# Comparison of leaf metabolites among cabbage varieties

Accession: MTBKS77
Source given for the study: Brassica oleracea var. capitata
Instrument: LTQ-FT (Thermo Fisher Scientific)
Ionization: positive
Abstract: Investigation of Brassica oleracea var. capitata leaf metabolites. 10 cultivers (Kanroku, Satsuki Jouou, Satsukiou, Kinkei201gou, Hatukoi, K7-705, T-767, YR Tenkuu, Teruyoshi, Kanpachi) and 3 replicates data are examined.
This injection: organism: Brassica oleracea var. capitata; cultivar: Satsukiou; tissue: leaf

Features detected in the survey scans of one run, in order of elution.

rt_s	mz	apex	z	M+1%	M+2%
725	132.101	3.0e4	-	-	-
725	132.101	2.9e4	-	-	-
728	319.149	3.0e4	-	-	-
728	1101.619	2.0e4	-	-	-
728	810.936	1.9e4	-	-	-
729	263.137	4.7e4	-	-	-
729	1495.828	3.8e4	-	-	-
729	132.102	2.3e4	-	-	-
729	811.901	1.8e4	-	-	-
729	610.295	1.6e4	-	-	-
731	379.038	4.1e4	-	-	-
731	282.136	3.5e4	-	-	-
731	625.275	2.0e4	-	-	-
733	377.041	4.5e4	-	-	-
733	338.253	1.6e4	-	-	-
734	313.119	3.1e4	-	-	-
734	223.104	2.5e4	-	-	-
734	313.115	2.1e4	-	-	-
734	381.035	1.8e4	-	-	-
734	818.412	1.1e4	-	-	-
736	379.038	3.9e4	-	-	-
736	182.079	3.3e4	-	-	-
741	266.232	2.3e4	-	-	-
742	1146.752	1.6e4	-	-	-
744	540.612	3.7e4	-	-	-
744	236.184	3.6e4	-	-	-
744	376.046	8.1e3	-	-	-
750	610.260	2.1e4	-	-	-
752	810.398	4.4e4	1	50	-
752	384.222	4.2e4	-	-	-
752	132.101	2.0e4	-	-	-
752	173.130	1.7e4	-	-	-
752	1102.626	1.7e4	-	-	-
752	174.131	1.7e4	-	-	-
752	379.029	1.4e4	-	-	-
752	609.243	1.2e4	-	-	-
756	236.184	2.1e4	-	-	-
763	612.208	3.8e4	-	-	-
763	610.210	2.4e4	1	35	-
763	541.280	1.6e4	-	-	-
763	382.029	1.3e4	-	-	-
769	235.182	2.6e4	-	-	-
771	249.206	1.7e4	-	-	-
772	269.810	8.6e3	-	-	-
772	266.227	5.6e3	-	-	-
772	612.184	5.5e3	-	-	-
776	381.035	1.6e4	-	-	-
776	206.099	1.2e4	-	-	-
776	224.185	9.6e3	-	-	-
776	342.133	8.5e3	-	-	-
778	391.284	1.1e4	-	-	-
778	755.061	1.0e4	-	-	-
778	540.604	9.0e3	-	-	-
778	796.272	8.2e3	-	-	-
778	359.745	7.9e3	-	-	-
780	266.232	3.0e4	-	-	-
780	781.260	2.7e4	-	-	-
780	798.288	2.5e4	-	-	-
780	541.280	1.4e4	-	-	-
780	811.903	1.1e4	-	-	-
780	223.428	6.8e3	-	-	-
780	1121.729	5.6e3	-	-	-
783	641.270	1.2e4	-	-	-
783	308.000	9.2e3	-	-	-
783	1104.704	6.2e3	-	-	-
785	470.356	2.6e4	-	-	-
785	382.029	1.3e4	-	-	-
785	308.269	1.0e4	-	-	-
785	294.263	9.3e3	-	-	-
787	1146.752	2.7e4	-	-	-
787	818.913	1.5e4	-	-	-
789	378.039	2.6e4	-	-	-
789	380.041	6.6e3	-	-	-
791	540.939	8.0e3	-	-	-
791	380.038	8.0e3	-	-	-
791	195.087	7.5e3	-	-	-
793	551.351	2.5e4	-	-	-
793	541.281	1.3e4	-	-	-
793	198.185	1.0e4	-	-	-
793	274.006	9.1e3	-	-	-
796	519.182	3.6e4	-	-	-
796	324.207	9.6e3	-	-	-
796	753.066	6.8e3	-	-	-
796	640.286	5.8e3	-	-	-
798	539.608	7.3e3	-	-	-
800	325.137	1.2e4	-	-	-
802	224.185	1.1e4	-	-	-
804	249.206	1.7e4	-	-	-
804	268.061	1.3e4	-	-	-
804	391.284	1.0e4	-	-	-
806	294.264	8.9e3	-	-	-
809	382.029	1.4e4	-	-	-
809	173.128	9.4e3	-	-	-
809	611.262	5.8e3	-	-	-
810	195.087	7.5e3	-	-	-
810	540.603	7.0e3	-	-	-
814	224.185	1.2e4	-	-	-
814	834.407	9.9e3	2	70	-
816	236.184	4.0e4	-	-	-
816	173.128	1.1e4	-	-	-
816	1102.623	6.7e3	-	-	-
818	308.000	9.0e3	-	-	-
818	1104.705	6.9e3	-	-	-
818	1141.654	6.2e3	-	-	-
818	540.593	6.2e3	-	-	-
820	610.305	6.3e3	-	-	-
823	541.281	1.4e4	-	-	-
823	726.359	1.0e4	-	-	-
825	612.290	7.6e3	-	-	-
827	644.266	2.6e4	-	-	-
827	1139.650	1.7e4	-	-	-
827	320.134	1.4e4	-	-	-
827	207.159	7.4e3	-	-	-
829	337.160	1.2e4	-	-	-
829	607.265	1.0e4	-	-	-
829	812.422	8.5e3	-	-	-
830	391.284	1.1e4	-	-	-
832	328.160	4.5e4	-	-	-
832	247.128	1.6e4	-	-	-
834	249.206	1.7e4	-	-	-
837	541.280	1.3e4	-	-	-
837	1118.645	1.1e4	-	-	-
839	198.185	1.0e4	-	-	-
839	309.997	8.4e3	-	-	-
841	1121.730	9.6e3	-	-	-
841	269.810	9.1e3	-	-	-
841	1118.765	7.1e3	-	-	-
841	811.440	5.8e3	-	-	-
843	266.232	3.5e4	-	-	-
843	539.628	1.0e4	-	-	-
845	1147.755	1.9e4	-	-	-
845	207.159	6.4e3	-	-	-
847	495.114	1.1e4	-	-	-
847	359.749	9.3e3	-	-	-
849	267.097	3.0e4	-	-	-
849	226.071	2.2e4	-	-	-
849	328.088	1.2e4	-	-	-
849	224.185	1.2e4	-	-	-
849	442.098	1.1e4	-	-	-
849	173.128	9.2e3	-	-	-
852	382.029	1.5e4	-	-	-
852	310.078	1.0e4	-	-	-
854	541.281	1.4e4	-	-	-
854	198.185	1.0e4	-	-	-
854	811.877	7.0e3	-	-	-
854	267.236	6.4e3	-	-	-
856	320.134	2.8e4	-	-	-
856	337.160	2.0e4	-	-	-
856	381.035	1.9e4	-	-	-
856	294.264	1.2e4	-	-	-
856	493.117	9.8e3	-	-	-
858	393.099	2.0e4	-	-	-
858	224.012	6.3e3	-	-	-
860	365.191	2.1e4	-	-	-
860	380.038	1.2e4	-	-	-
860	224.185	1.1e4	-	-	-
862	381.036	1.3e4	-	-	-
862	474.106	9.5e3	-	-	-
862	609.234	5.4e3	-	-	-
863	1121.730	6.5e3	-	-	-
866	540.946	3.7e4	-	-	-
866	337.160	3.4e4	-	-	-
866	249.206	1.5e4	-	-	-
868	385.106	2.8e4	1	24	-
868	551.853	1.9e4	-	-	-
868	173.128	8.2e3	-	-	-
868	337.153	5.4e3	-	-	-
870	195.087	8.2e3	-	-	-
872	266.232	3.8e4	-	-	-
872	811.901	8.7e3	-	-	-
872	810.955	6.1e3	-	-	-
874	385.106	4.5e4	1	15	-
874	236.184	3.7e4	-	-	-
874	499.116	1.1e4	-	-	-
874	482.074	1.0e4	-	-	-
878	249.206	1.1e4	-	-	-
878	224.185	1.0e4	-	-	-
881	810.874	3.3e4	2	56	-
881	811.919	2.8e4	-	-	-
881	818.412	2.4e4	-	-	-
881	1495.819	2.3e4	-	-	-
881	810.436	1.3e4	2	103	-
882	208.113	1.7e4	-	-	-
882	810.452	9.4e3	-	-	-
886	613.210	9.2e3	-	-	-
888	379.038	5.0e4	-	-	-
888	380.022	1.6e4	-	-	-
890	499.116	2.8e4	-	-	-
890	465.063	2.5e4	-	-	-
890	482.074	2.2e4	-	-	-
890	381.035	1.9e4	-	-	-
890	484.085	1.5e4	-	-	-
890	540.604	7.2e3	-	-	-
892	540.946	3.2e4	-	-	-
897	319.140	1.6e4	-	-	-
897	551.853	1.3e4	-	-	-
897	380.038	9.9e3	-	-	-
897	324.207	9.4e3	-	-	-
899	236.184	4.7e4	-	-	-
901	426.099	1.7e4	-	-	-
